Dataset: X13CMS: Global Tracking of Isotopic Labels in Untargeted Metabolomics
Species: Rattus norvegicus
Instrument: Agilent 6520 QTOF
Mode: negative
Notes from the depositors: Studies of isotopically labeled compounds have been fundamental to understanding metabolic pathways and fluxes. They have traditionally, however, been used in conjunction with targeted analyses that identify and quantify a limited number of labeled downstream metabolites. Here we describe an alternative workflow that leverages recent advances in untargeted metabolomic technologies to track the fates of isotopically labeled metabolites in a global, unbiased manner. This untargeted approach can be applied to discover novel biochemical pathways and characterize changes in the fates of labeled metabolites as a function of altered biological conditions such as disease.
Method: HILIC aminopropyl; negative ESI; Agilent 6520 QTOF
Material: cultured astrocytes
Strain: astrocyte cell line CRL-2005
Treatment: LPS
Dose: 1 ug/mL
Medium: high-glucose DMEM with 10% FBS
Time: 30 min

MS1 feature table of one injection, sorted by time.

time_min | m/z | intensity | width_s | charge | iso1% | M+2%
0.30 | 277.118 | 2.8e3 | 10 | - | - | -
0.55 | 263.052 | 3.0e3 | 18 | - | - | -
0.62 | 261.054 | 4.9e3 | 68 | - | - | -
0.69 | 253.069 | 2.6e3 | 40 | - | - | -
0.70 | 253.065 | 2.8e3 | 15 | - | - | -
0.72 | 365.127 | 3.1e3 | 67 | - | - | -
0.73 | 248.061 | 3.5e3 | 28 | - | - | -
0.81 | 366.151 | 2.5e3 | 86 | - | - | -
0.83 | 205.052 | 2.8e3 | 51 | - | - | -
0.83 | 288.072 | 2.5e3 | 45 | - | - | -
0.91 | 140.985 | 3.2e3 | 62 | - | - | -
0.95 | 245.037 | 2.9e3 | 53 | - | - | -
1.00 | 248.064 | 3.8e3 | 26 | - | - | -
1.03 | 244.984 | 3.2e3 | 52 | - | - | -
1.09 | 195.043 | 3.2e3 | 7 | - | - | -
1.12 | 101.055 | 3.5e3 | 8 | - | - | -
1.16 | 353.136 | 2.4e3 | 35 | - | - | -
1.17 | 145.057 | 3.3e3 | 50 | - | - | -
1.19 | 120.019 | 2.8e3 | 70 | - | - | -
1.20 | 141.013 | 3.7e3 | 74 | - | - | -
1.22 | 248.066 | 3.8e3 | 17 | - | - | -
1.33 | 426.281 | 6.0e3 | 8 | 1 | 32 | -
1.33 | 454.312 | 4.4e3 | 8 | 1 | 38 | -
1.33 | 460.268 | 3.6e3 | 8 | - | - | -
1.33 | 195.041 | 3.0e3 | 25 | - | - | -
1.33 | 488.297 | 2.5e3 | 8 | - | - | -
1.34 | 253.069 | 2.9e3 | 34 | - | - | -
1.45 | 132.012 | 2.3e3 | 40 | - | - | -
1.47 | 801.290 | 8.5e3 | 6 | 1 | 41 | -
1.47 | 276.094 | 3.0e3 | 22 | - | - | -
1.48 | 838.289 | 5.7e3 | 7 | 1 | 39 | -
1.48 | 671.261 | 5.6e3 | 8 | 1 | 47 | 44
1.48 | 852.287 | 5.3e3 | 7 | 1 | 39 | -
1.48 | 638.301 | 4.7e3 | 6 | 1 | 35 | -
1.48 | 424.998 | 3.1e3 | 6 | - | - | -
1.48 | 564.339 | 2.4e3 | 5 | - | - | -
1.50 | 681.290 | 7.0e3 | 8 | 1 | 54 | 21
1.50 | 653.294 | 5.9e3 | 8 | 1 | 39 | -
1.50 | 675.279 | 3.0e3 | 5 | - | - | -
1.50 | 809.249 | 2.7e3 | 7 | 1 | 56 | -
